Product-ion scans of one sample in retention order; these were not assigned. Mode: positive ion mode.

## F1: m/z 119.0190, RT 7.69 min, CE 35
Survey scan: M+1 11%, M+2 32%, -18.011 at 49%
# > 50 %
50.0686	51.9886	69.0090	87.0808	113.9360

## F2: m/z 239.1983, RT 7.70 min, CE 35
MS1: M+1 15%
# > 50 %
239.1990
# 5–20 %
72.0564	79.8769	99.0816	134.1478

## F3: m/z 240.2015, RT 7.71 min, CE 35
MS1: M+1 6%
# > 50 %
173.5365	240.2020
# 20–50 %
50.2434	61.7159	68.6955	93.6213	93.6395	98.5464	137.3046	153.7051	158.1449	215.3973	237.4663

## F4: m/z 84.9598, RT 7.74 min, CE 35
# > 50 %
50.3566	52.0160	55.7757	66.2642	68.3793	71.9816

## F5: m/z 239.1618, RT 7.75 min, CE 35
# > 50 %
239.1623
# 20–50 %
57.0702	63.9713	69.0370	118.0790	119.1214	143.1836	227.9259
# 5–20 %
139.8194

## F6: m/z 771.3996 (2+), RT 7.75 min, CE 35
# > 50 %
771.4030
# 20–50 %
72.0811	86.0967	185.1655	444.2955
# 5–20 %
75.5259	104.4924	140.9215	149.9709	149.9881	173.5360	478.3365	543.3640	935.1484

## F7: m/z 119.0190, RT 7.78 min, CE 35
# > 50 %
63.0079	69.0701	72.8871	75.0593	89.0707	91.0544

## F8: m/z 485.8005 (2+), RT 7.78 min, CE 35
# > 50 %
72.0810	86.0966	129.1026	185.1652	213.1600	758.4432
# 20–50 %
50.1335	51.9967	61.3362	133.1280	139.2544	189.7355	214.1187	243.0089

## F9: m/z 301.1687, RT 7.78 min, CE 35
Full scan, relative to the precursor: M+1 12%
# > 50 %
84.9600	119.0495	301.1700
# 20–50 %
56.9651	57.9368	63.0676	132.9301	149.9754	149.9935	150.0023	182.8292	183.8223	256.2420	273.1753

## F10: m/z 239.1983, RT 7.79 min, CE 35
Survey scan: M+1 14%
# > 50 %
239.1991
# 5–20 %
115.8763	177.0649	219.1231	236.1939

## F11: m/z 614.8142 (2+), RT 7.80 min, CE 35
# > 50 %
120.0813	219.1499
# 20–50 %
614.8165
# 5–20 %
72.0811	86.0967	129.1028	150.4576	173.5480	247.1450	399.9347	420.2120	540.8566	769.9145	875.4963

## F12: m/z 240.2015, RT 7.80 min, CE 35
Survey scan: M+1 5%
# > 50 %
173.5470	240.2019
# 20–50 %
55.1758	56.4681	57.1881	69.5151	77.3756	90.2300	90.3499	95.7355	102.5053	114.8784

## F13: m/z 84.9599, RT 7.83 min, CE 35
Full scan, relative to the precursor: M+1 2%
# > 50 %
61.5191	67.4053	70.2798	74.7138	75.8063

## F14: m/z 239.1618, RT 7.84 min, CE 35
# > 50 %
239.1629
# 5–20 %
57.0701	77.8835	138.8747	222.1819

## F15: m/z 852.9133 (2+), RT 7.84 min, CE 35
# > 50 %
64.9704	70.0656	120.0811	173.5337	187.0723	236.1865	276.1360	419.2136	424.5922	491.9209	624.6153	741.8694	852.9172	1485.6398

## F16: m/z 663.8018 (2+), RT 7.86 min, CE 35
# > 50 %
72.0812	120.0812
# 20–50 %
86.0968	166.0867	233.1654	531.7320
# 5–20 %
60.2883	84.0445	174.7124	244.0939	258.9453	358.1376	595.1521	879.5150

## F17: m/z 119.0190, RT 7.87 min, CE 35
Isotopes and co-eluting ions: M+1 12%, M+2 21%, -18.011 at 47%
# > 50 %
69.0702	71.0079	80.9443	87.0808

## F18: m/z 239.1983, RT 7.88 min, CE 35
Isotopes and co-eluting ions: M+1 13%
# > 50 %
239.1990
# 5–20 %
69.8915	79.8758	107.1461	109.0654

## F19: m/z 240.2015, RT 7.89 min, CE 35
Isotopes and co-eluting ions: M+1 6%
# > 50 %
50.0960	61.4308	84.6527	87.0257	236.3111	240.2026
# 20–50 %
55.5317	60.6336	82.4996	88.7041	118.0768	198.3517

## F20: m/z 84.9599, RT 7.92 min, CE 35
# > 50 %
53.1683	56.0905	66.1839	82.6006

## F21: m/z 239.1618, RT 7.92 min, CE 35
# > 50 %
239.1626
# 5–20 %
50.0118	66.0185	71.0493	81.0704	89.0444	103.8853	133.0169	161.0239	183.9060	220.2260	225.9643

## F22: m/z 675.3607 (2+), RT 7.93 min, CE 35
# > 50 %
86.0969	89.0598	201.0874
# 20–50 %
72.0811	84.0447	120.0809	219.0977	566.3169	675.3576
# 5–20 %
90.0550	102.0554	197.1290	232.8877	461.6068

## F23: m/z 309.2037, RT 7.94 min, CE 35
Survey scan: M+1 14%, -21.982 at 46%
# > 50 %
309.2050
# 5–20 %
51.9573	197.7879	250.2041

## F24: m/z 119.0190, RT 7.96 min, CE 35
# > 50 %
69.0702	72.0812	87.0808
# 20–50 %
71.9951

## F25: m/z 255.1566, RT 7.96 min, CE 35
# > 50 %
255.1575
# 5–20 %
55.0545	55.9704	57.0701	69.0701	71.0858	79.0547	81.0701	83.0859	93.0701	95.0857	107.0858	117.8600	130.1596

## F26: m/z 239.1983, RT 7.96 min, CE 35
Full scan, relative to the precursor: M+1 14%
# > 50 %
239.1990
# 5–20 %
51.0301	95.0859	160.0274

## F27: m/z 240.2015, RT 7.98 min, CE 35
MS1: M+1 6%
# > 50 %
66.9110	122.9696	132.8708	144.8924	149.8372	240.2023

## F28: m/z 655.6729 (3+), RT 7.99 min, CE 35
# > 50 %
86.0969	132.1025	145.0975	219.1346
# 20–50 %
60.0448	74.0602	102.0553	173.0928	583.3022	649.6747	650.0046	874.4448
# 5–20 %
70.0654	173.1292

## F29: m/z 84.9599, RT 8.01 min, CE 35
# > 50 %
50.0215	54.1657	65.4574	71.4287	79.3501	80.3581

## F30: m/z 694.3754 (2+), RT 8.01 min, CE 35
# > 50 %
694.3778
# 20–50 %
86.0968
# 5–20 %
84.0810	129.1026	260.1987
# ≤ 5 %
77.8938	208.7384	228.5057	231.0616	254.1509	344.1472	617.1672	714.7390	893.0927

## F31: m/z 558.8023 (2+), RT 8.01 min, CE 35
# > 50 %
86.0969
# 20–50 %
173.5358	215.1395	243.1348	345.2138
# 5–20 %
69.0701	70.0655	72.0811	248.1611	558.8037	573.3270	780.5657	874.4738	1036.5988

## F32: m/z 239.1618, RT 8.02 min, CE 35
# > 50 %
239.1625
# 5–20 %
58.0339	65.0719	229.8902

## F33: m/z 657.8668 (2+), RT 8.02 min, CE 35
# > 50 %
200.1400	544.3059
# 20–50 %
70.0653	86.0967	129.1026	228.1342	544.8071	657.8712
# 5–20 %
84.0809	149.9796	149.9964	173.5360	183.1133	185.0923

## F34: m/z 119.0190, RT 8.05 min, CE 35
# > 50 %
69.0701	87.0807	102.9360

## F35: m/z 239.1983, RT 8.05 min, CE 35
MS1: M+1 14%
# > 50 %
239.1989
# 5–20 %
63.9941	69.8857	71.8892	122.9215	162.0065	171.0388

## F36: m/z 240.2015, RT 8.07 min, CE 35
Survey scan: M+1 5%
# > 50 %
64.0575	178.2184	240.2022
# 20–50 %
164.0780

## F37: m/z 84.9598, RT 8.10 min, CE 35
# > 50 %
50.0559	50.1022	50.1320	50.6903	56.1203	61.3548	65.4949	68.7733	69.8883	76.8319

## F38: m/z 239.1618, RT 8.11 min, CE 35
# > 50 %
239.1629
# 5–20 %
52.0508	67.0545	131.9655	177.1434	189.1373	233.2400

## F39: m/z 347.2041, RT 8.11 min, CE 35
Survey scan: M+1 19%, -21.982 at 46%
# > 50 %
347.2054
# 5–20 %
149.9707	149.9793	301.1698
# ≤ 5 %
57.0353	124.0964	149.9615

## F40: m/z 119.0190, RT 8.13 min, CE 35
# > 50 %
69.0703

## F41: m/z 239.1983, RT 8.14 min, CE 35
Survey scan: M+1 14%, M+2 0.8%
# > 50 %
239.1990
# 5–20 %
107.0782	176.1382	215.0506

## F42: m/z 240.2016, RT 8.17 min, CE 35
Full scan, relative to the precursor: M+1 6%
# > 50 %
240.2024
# 20–50 %
111.9315	139.1166	155.8507

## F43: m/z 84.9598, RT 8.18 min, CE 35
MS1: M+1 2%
# > 50 %
52.1035	56.9650	60.4273	65.8639	74.5506	79.6495	82.2811

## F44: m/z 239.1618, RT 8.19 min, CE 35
# > 50 %
239.1632
# 20–50 %
68.8783
# 5–20 %
65.9987	67.8803	84.9600	95.9814	222.0629

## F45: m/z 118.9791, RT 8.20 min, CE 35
# > 50 %
51.3350	51.4736	61.4853	72.0809	76.0614	91.0545

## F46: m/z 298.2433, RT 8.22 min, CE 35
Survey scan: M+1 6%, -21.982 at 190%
# > 50 %
298.2444
# 5–20 %
50.7828	66.8123	88.1315	104.7967	185.1152	260.9739

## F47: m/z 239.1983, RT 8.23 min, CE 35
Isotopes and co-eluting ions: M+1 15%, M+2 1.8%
# > 50 %
239.1991
# 5–20 %
63.0300	88.9165	98.8918	119.0856	145.1448	180.0141	186.7817	194.7703

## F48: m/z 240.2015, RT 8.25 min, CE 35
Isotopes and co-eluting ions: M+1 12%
# > 50 %
173.5353	240.2023
# 20–50 %
52.0951	64.4501	72.2749	73.4866	84.6959	87.9391	89.4008	110.7287	158.5484	212.3805

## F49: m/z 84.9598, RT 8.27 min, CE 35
# > 50 %
51.3774	54.0785	58.5573	67.1727	70.5984	76.4860	77.6911

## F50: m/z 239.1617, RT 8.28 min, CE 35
# > 50 %
239.1621
# 20–50 %
112.0539
# 5–20 %
57.0701	88.0974	91.0546	111.1173	134.0149

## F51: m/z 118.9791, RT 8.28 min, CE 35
# > 50 %
50.1008	55.3087	58.7560	68.0981	104.0328	104.5948

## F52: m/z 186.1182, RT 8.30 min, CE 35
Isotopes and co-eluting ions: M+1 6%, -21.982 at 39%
# > 50 %
107.0858	186.1185
# 20–50 %
62.0144	123.1174	134.0428	153.1281

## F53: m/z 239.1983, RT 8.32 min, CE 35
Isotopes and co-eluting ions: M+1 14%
# > 50 %
239.1989
# 5–20 %
134.9148	222.2370

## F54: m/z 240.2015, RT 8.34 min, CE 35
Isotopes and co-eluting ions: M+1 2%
# > 50 %
50.9290	54.2924	76.6785	90.0388	173.5467	240.2019
# 20–50 %
50.4069	64.7558	106.3245	113.7188

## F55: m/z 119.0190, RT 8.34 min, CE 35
# > 50 %
63.9215	66.6565	72.0810	81.6086	113.6376	114.1667
# 20–50 %
56.4622	68.4469	71.3783

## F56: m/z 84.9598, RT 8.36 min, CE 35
# > 50 %
55.3403	56.6268	61.4019	63.7972	64.1251	64.2866	67.0547	71.3580

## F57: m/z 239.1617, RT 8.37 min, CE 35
# > 50 %
239.1631
# 20–50 %
81.0702
# 5–20 %
58.9149	95.0862

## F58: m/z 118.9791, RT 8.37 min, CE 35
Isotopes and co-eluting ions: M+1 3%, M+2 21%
# > 50 %
66.0970	72.0810	90.9562	96.9848

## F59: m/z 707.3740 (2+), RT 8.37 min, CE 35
# > 50 %
86.0968	201.1240	229.1190	342.2040	501.2599
# 20–50 %
70.0654	149.9796	158.0927	183.1497	326.5534	413.2405	536.7790
# 5–20 %
380.2197	1194.3793

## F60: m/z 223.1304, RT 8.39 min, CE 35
# > 50 %
149.0237	209.0115	223.1310
# 20–50 %
57.0700	62.0442	66.9266	66.9343	86.0428	86.0858	89.9850	191.1049	214.8345

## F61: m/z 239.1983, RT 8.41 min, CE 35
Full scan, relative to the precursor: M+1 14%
# > 50 %
239.1989
# 5–20 %
75.9395	166.8864

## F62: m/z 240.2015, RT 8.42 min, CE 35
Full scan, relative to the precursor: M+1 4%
# > 50 %
240.2022
# 20–50 %
97.9792	161.0346	180.2288

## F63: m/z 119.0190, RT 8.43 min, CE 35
# > 50 %
51.3631	51.8970	63.6697	80.6733	85.9920	91.0545

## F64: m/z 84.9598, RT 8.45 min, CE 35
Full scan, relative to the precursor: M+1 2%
# > 50 %
53.1470	58.7447	58.7465	58.7636	59.3566	64.0361	68.3413	69.8617	78.0051

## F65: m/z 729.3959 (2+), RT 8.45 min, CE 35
# > 50 %
72.0812	86.0969	189.1238	599.8222	635.3415
# 20–50 %
118.0867	173.5354	186.0880	257.1251	328.1622	445.2425	472.2413	600.3234	635.8407

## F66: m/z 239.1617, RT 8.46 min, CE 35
# > 50 %
239.1631
# 5–20 %
80.9481	81.9770	91.0893	92.9671	104.9165	118.1118	149.1366	163.0940	236.0827

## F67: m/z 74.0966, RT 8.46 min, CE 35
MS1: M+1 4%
# > 50 %
74.0968
# 5–20 %
50.7269	53.6405	56.8371	57.8653	64.0339	66.7261	66.9151

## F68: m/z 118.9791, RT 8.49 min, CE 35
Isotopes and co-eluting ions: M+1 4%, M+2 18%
# > 50 %
53.9698	69.0702	85.8761	87.0808

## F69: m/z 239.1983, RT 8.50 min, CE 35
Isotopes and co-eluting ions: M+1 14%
# > 50 %
239.1991
# 5–20 %
51.9287	81.0702	113.0601	119.0861	127.0758	145.0825	163.1817

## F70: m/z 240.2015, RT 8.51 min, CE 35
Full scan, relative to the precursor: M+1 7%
# > 50 %
137.0033	237.8669	240.2029
# 20–50 %
50.0308	53.0651	54.9990

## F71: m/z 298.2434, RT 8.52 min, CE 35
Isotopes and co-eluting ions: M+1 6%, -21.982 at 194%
# > 50 %
298.2443
# 5–20 %
49.9997	69.9591	128.1663	140.8255	149.9949	150.0035	150.0129	158.1563	234.1920

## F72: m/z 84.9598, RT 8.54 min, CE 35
# > 50 %
54.1557	57.1431	58.5848	62.3182	62.6383	70.7676	76.8864	77.1086

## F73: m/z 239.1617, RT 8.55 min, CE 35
# > 50 %
239.1628
# 20–50 %
127.0759
# 5–20 %
50.0771	53.9576	95.0859	106.8964

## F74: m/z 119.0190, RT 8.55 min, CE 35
# > 50 %
66.9887	72.0812	87.0807	105.0201

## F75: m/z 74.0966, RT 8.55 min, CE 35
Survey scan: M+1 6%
# > 50 %
74.0968
# 5–20 %
52.4400	55.0545	58.1750	68.1669	71.7309

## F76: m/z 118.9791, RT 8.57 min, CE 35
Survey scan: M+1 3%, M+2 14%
# > 50 %
50.0380	58.4255	68.7781	69.0703	69.4280	82.8119	91.9220	94.3908	94.6335	107.6945

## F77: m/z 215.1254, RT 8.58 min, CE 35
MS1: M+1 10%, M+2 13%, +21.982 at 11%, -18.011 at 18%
# > 50 %
215.1261
# 5–20 %
77.9891	81.0701	95.0858	109.1015	151.0592	158.1180

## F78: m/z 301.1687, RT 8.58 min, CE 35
# > 50 %
84.9599	301.1690
# 20–50 %
82.8785	149.9781	149.9964	153.1975	211.9907

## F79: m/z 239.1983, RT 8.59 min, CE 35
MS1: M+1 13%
# > 50 %
239.1991
# 5–20 %
81.0702	166.8814

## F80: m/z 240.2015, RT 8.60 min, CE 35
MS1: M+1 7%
# > 50 %
53.9541	62.9674	77.9291	80.9483	108.9023	122.1065	187.1546	240.2026

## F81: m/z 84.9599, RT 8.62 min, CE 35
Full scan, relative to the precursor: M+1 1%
# > 50 %
51.5219	56.0496	60.6249	66.7968	66.8148	67.3097	67.6461	68.2429	68.4102	68.6242	69.8561	72.2963	76.4260

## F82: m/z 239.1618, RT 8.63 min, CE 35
# > 50 %
239.1625
# 5–20 %
59.0785	87.9343	89.0602	209.1985

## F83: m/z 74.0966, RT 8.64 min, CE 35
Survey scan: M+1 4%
# > 50 %
74.0968
# 5–20 %
55.0545	56.3850	60.8902

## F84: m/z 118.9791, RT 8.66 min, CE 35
# > 50 %
66.9034	66.9816	72.0446	72.0812	78.9657

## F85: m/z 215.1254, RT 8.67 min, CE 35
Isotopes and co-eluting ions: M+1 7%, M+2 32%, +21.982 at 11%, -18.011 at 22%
# > 50 %
215.1260
# 5–20 %
63.9950	76.9999	81.0700	95.0859	109.1015	149.9715	149.9813	150.0000
# ≤ 5 %
54.0161

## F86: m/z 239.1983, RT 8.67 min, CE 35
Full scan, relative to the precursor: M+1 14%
# > 50 %
239.1986
# 5–20 %
67.0545

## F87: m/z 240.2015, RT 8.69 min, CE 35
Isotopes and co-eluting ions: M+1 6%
# > 50 %
50.1185	57.9304	61.4184	61.6313	63.2717	63.3526	64.8326	72.1717	74.9527	80.9482	99.6493	110.5644	200.6823

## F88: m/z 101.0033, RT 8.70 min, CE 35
# > 50 %
55.0546
# 5–20 %
73.0155	83.0858	93.0126

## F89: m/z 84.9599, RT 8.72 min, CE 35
# > 50 %
53.7114	57.0774	58.7306	58.9041	62.3258

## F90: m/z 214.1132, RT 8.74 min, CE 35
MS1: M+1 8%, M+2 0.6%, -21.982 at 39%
# > 50 %
214.1139
# 5–20 %
95.0495	141.0006
# ≤ 5 %
53.0390	85.1182	91.9891	93.1121

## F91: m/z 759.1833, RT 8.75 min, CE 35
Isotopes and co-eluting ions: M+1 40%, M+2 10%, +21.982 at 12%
# > 50 %
623.1705	759.1858
# 20–50 %
348.0645	404.1150	405.1234
# 5–20 %
329.6565	347.0577	361.0972	365.0701	374.0829	540.1323
# ≤ 5 %
101.0117	210.8339	267.3015

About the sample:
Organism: Vibrio cholerae
MS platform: Thermo Fusion Orbitrap
Material: bacterial cells
Strain: N16961 background
Method: rp pos
This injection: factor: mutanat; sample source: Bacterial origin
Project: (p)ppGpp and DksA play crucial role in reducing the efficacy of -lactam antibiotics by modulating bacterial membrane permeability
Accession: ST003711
